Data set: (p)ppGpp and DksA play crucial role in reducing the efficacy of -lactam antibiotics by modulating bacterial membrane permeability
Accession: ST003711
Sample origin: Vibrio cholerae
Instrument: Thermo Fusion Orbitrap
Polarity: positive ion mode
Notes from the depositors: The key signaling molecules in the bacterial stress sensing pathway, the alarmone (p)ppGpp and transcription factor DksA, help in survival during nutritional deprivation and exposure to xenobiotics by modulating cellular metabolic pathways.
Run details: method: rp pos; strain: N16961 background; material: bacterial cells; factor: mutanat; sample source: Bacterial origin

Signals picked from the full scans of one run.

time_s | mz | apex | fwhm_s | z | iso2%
130 | 163.0390 | 3.5e3 | 18 | - | -
130 | 278.2327 | 3.4e3 | 25 | - | -
132 | 393.0342 | 3.3e4 | 7 | - | -
132 | 129.1275 | 3.1e4 | 418 | - | -
132 | 115.0391 | 2.5e4 | 11 | - | -
132 | 290.9798 | 2.0e4 | 7 | - | -
132 | 218.9587 | 2.0e4 | 9 | - | -
132 | 279.0292 | 1.9e4 | 7 | - | -
132 | 162.9978 | 1.7e4 | 11 | - | -
132 | 311.0553 | 1.6e4 | 7 | - | -
132 | 174.9914 | 1.5e4 | 11 | - | -
132 | 187.0087 | 1.3e4 | 11 | - | -
132 | 321.9982 | 1.3e4 | 7 | - | -
132 | 249.9771 | 1.2e4 | 9 | - | -
132 | 281.0245 | 1.2e4 | 7 | - | -
132 | 307.9826 | 1.1e4 | 7 | - | -
132 | 373.1899 | 9.2e3 | 9 | - | -
132 | 119.0340 | 8.6e3 | 7 | - | -
132 | 293.0447 | 8.5e3 | 7 | - | -
132 | 235.9614 | 8.4e3 | 9 | - | -
132 | 220.9969 | 8.2e3 | 9 | - | -
132 | 149.0962 | 8.1e3 | 145 | - | -
132 | 223.1603 | 6.7e3 | 39 | - | -
132 | 281.0857 | 6.4e3 | 7 | - | -
132 | 299.0853 | 3.9e3 | 9 | - | -
132 | 238.9799 | 3.5e3 | 9 | - | -
133 | 246.0972 | 2.2e4 | 12 | - | -
133 | 463.1458 | 1.6e4 | 391 | - | -
133 | 141.0908 | 1.4e4 | 12 | - | -
133 | 296.9894 | 1.2e4 | 7 | - | -
133 | 163.1118 | 1.0e4 | 195 | - | -
133 | 110.1046 | 6.9e3 | 125 | - | -
133 | 208.9299 | 6.1e3 | 9 | - | -
133 | 136.1202 | 4.1e3 | 46 | - | -
133 | 91.0544 | 3.1e3 | 23 | - | -
135 | 264.1078 | 2.1e4 | 12 | - | -
135 | 199.2056 | 1.5e4 | 210 | - | -
135 | 107.0493 | 8.1e3 | 69 | - | -
135 | 149.1325 | 8.1e3 | 62 | - | -
135 | 187.1189 | 5.7e3 | 7 | - | -
